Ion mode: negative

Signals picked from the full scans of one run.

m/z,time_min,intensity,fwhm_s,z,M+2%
141.923,16.19,6.1e0,5,-,-
218.825,16.20,2.5e1,8,-,-
481.337,16.21,4.4e1,9,-,-
465.337,16.21,2.3e1,4,-,-
183.860,16.21,1.4e1,5,-,-
136.893,16.22,4.1e1,14,-,-
467.322,16.22,2.7e1,5,-,-
482.326,16.22,1.5e1,4,-,-
144.924,16.23,3.2e1,7,-,-
169.876,16.23,1.2e1,4,-,-
1003.265,16.23,8.2e0,4,-,-
685.502,16.24,4.5e1,6,-,-
406.277,16.24,3.6e1,5,-,-
806.610,16.24,2.7e1,4,-,-
710.572,16.24,5.1e0,4,-,-
691.538,16.24,1.3e1,4,-,-
507.352,16.24,1.2e1,3,-,-
808.360,16.24,1.2e1,6,-,-
783.421,16.24,7.1e0,4,-,-
714.553,16.25,1.8e1,5,-,-
222.838,16.25,1.2e1,7,-,-
126.937,16.25,8.1e0,6,-,-
201.861,16.26,4.1e1,5,-,-
325.191,16.26,3.3e1,6,-,-
686.506,16.26,1.9e1,7,-,-
202.860,16.26,1.3e1,2,-,-
901.677,16.27,2.4e1,5,1,-
574.455,16.27,2.1e1,6,-,-
198.860,16.27,1.5e1,5,-,-
902.608,16.27,1.0e1,4,-,-
195.811,16.28,2.3e1,5,-,-
818.518,16.28,4.1e0,5,-,-
742.447,16.29,2.0e1,4,-,-
199.809,16.29,1.1e1,5,-,-
692.539,16.30,9.1e0,4,-,-
102.935,16.31,1.3e1,3,-,-
162.839,16.32,2.4e1,7,-,-
695.433,16.32,2.2e1,3,-,-
118.899,16.32,1.1e1,3,-,-
160.918,16.32,1.1e1,4,-,-
160.844,16.33,2.5e1,8,-,-
202.863,16.33,1.3e1,5,-,-
114.935,16.34,2.2e1,8,-,-
691.244,16.34,1.2e1,4,-,-
795.623,16.34,7.1e0,5,-,-
669.260,16.35,4.3e1,5,1,-
701.262,16.35,2.5e1,3,-,-
184.866,16.35,2.3e1,10,-,-
668.245,16.35,1.3e1,3,-,-
713.195,16.36,2.9e1,5,-,-
118.930,16.38,1.3e1,5,-,-
843.464,16.39,3.1e1,3,-,-
669.507,16.39,9.1e0,4,-,-
970.540,16.40,4.3e1,4,-,-
1007.457,16.40,3.3e1,4,-,-
481.328,16.40,2.2e1,4,-,-
1028.501,16.40,1.4e1,3,-,-
972.581,16.40,8.1e0,4,-,-
997.564,16.41,2.8e1,3,-,-
917.447,16.41,2.6e1,4,-,-
1054.466,16.41,1.2e1,4,-,-
425.377,16.41,1.2e1,6,-,-
775.379,16.41,3.0e1,4,1,-
927.496,16.41,2.7e1,4,-,-
920.461,16.41,7.1e0,2,-,-
911.399,16.41,6.9e0,4,-,-
902.676,16.43,2.2e1,6,-,-
118.925,16.43,2.0e1,8,-,-
168.986,16.43,8.1e0,4,-,-
162.843,16.44,2.2e1,3,-,-
216.856,16.44,1.4e1,4,-,-
125.928,16.45,2.6e1,6,-,-
201.860,16.46,2.6e1,3,-,-
497.322,16.46,1.8e1,3,-,-
691.531,16.46,1.2e1,5,-,-
509.365,16.46,1.1e1,3,-,-
293.177,16.46,2.8e1,8,-,-
807.617,16.46,2.0e1,4,-,-
681.521,16.47,2.8e1,4,-,-
160.845,16.47,2.3e1,8,-,-
102.947,16.47,1.2e1,2,-,-
308.755,16.47,6.1e0,3,-,-
729.191,16.47,6.1e0,4,-,-
234.825,16.48,2.8e1,4,-,-
627.417,16.48,1.1e1,5,-,-
613.454,16.49,4.2e1,4,-,-
218.826,16.49,2.4e1,5,-,-
114.932,16.49,1.4e1,6,-,-
132.867,16.49,8.1e0,5,-,-
195.812,16.50,3.0e1,15,-,-
902.663,16.50,2.7e1,4,-,-
199.810,16.50,1.5e1,2,-,-
465.333,16.51,2.8e1,4,-,-
925.233,16.51,2.6e1,3,-,-
125.932,16.51,2.5e1,5,-,-
135.897,16.51,1.3e1,6,-,-
713.182,16.51,2.8e1,13,-,-
714.474,16.52,2.1e1,8,-,-
407.280,16.52,1.8e1,3,-,-
524.364,16.53,2.4e1,5,-,-
145.924,16.53,7.1e0,3,-,-
712.508,16.54,2.0e1,7,-,-
796.587,16.54,1.1e1,4,-,-
202.864,16.55,1.4e1,6,-,-
164.837,16.55,1.2e1,3,-,-
585.338,16.55,6.1e0,5,-,-
901.667,16.56,3.6e1,10,-,-
125.927,16.56,1.9e1,8,-,-
509.335,16.56,1.6e1,6,-,-
760.635,16.56,1.1e1,5,-,-
773.464,16.56,8.8e0,5,-,-
713.495,16.57,3.8e1,7,-,-
197.810,16.57,3.7e1,14,-,-
263.167,16.57,3.0e1,7,-,-
132.871,16.57,1.2e1,7,-,-
162.841,16.57,2.3e1,6,-,-
903.670,16.57,1.0e1,5,-,-
454.340,16.58,1.3e1,4,-,-
927.229,16.58,7.1e0,5,-,-
114.938,16.59,1.7e1,6,-,-
781.425,16.59,7.4e0,5,-,-
901.684,16.60,3.5e1,8,-,-
325.186,16.60,2.3e1,6,-,-
199.805,16.60,1.9e1,7,-,-
697.506,16.60,1.8e1,6,-,-
574.444,16.61,1.4e1,3,-,-
395.266,16.61,1.1e1,3,-,-
902.666,16.62,2.6e1,4,-,-
218.825,16.62,2.4e1,6,-,-
184.865,16.62,2.3e1,7,-,-
887.692,16.62,9.1e0,3,-,-
713.182,16.62,2.9e1,4,-,-
178.854,16.62,1.0e1,5,-,-
481.323,16.63,2.1e1,8,-,-
102.933,16.63,1.3e1,8,-,-
145.920,16.63,1.1e1,3,-,-
202.857,16.63,1.0e1,5,-,-
236.825,16.64,1.6e1,5,-,-
807.632,16.65,2.1e1,5,-,-
198.857,16.65,1.5e1,3,-,-
449.323,16.65,7.1e0,7,-,-
406.274,16.66,2.9e1,9,-,-
197.809,16.66,1.7e1,5,-,-
150.890,16.67,1.0e1,4,-,-
902.677,16.68,2.1e1,7,-,-
118.930,16.68,1.3e1,11,-,-
220.823,16.68,1.0e1,12,-,-
466.336,16.68,1.1e1,4,-,-
201.860,16.69,2.8e1,9,-,-
125.927,16.69,1.9e1,7,-,-
114.934,16.69,1.4e1,7,-,-
218.829,16.70,2.6e1,8,-,-
135.895,16.70,1.5e1,7,-,-
277.144,16.70,1.3e1,5,-,-
265.145,16.70,9.8e0,5,-,-
132.989,16.70,9.1e0,6,-,-
145.928,16.70,8.9e0,7,-,-
806.623,16.71,3.8e1,10,1,-
760.622,16.71,1.5e1,4,-,-
682.508,16.71,1.2e1,3,-,-
692.529,16.71,1.1e1,5,-,-
563.439,16.71,9.7e0,4,-,-
135.901,16.72,1.9e1,5,-,-
692.546,16.73,9.1e0,5,-,-
509.335,16.73,2.4e1,4,-,-
691.533,16.75,2.3e1,5,-,-
263.169,16.75,2.3e1,6,-,-
339.193,16.75,1.4e1,6,-,-
1001.255,16.75,7.1e0,7,-,-
136.991,16.76,7.1e0,3,-,-
125.933,16.77,1.6e1,5,-,-
807.633,16.78,2.6e1,4,-,-
697.519,16.78,2.3e1,4,-,-
645.523,16.78,1.0e1,3,-,-
475.316,16.78,5.5e0,4,-,-
875.592,16.78,5.2e0,3,-,-
176.847,16.79,1.3e1,4,-,-
667.506,16.79,1.1e1,3,-,-
264.170,16.79,1.6e1,2,-,-
182.989,16.79,1.5e1,4,-,-
655.399,16.79,8.5e0,4,-,-
953.576,16.79,5.1e0,3,-,-
144.925,16.81,3.6e1,25,-,-
120.897,16.81,7.0e0,2,-,-
162.842,16.82,1.2e1,4,-,-
137.002,16.82,4.1e0,3,-,-
118.901,16.83,1.5e1,8,-,-
789.524,16.83,1.0e1,5,-,-
761.639,16.83,7.1e0,4,-,-
671.499,16.84,2.0e1,4,-,-
1001.246,16.84,1.3e1,5,-,-
727.462,16.84,7.4e0,5,-,-
236.821,16.84,1.8e1,5,-,-
384.201,16.84,1.3e1,3,-,-
198.860,16.84,1.2e1,5,-,-
714.492,16.84,1.2e1,4,-,-
947.215,16.84,1.0e1,4,-,-
465.339,16.85,4.4e1,15,-,-
572.437,16.85,4.2e1,9,-,-
925.223,16.85,2.8e1,4,-,-
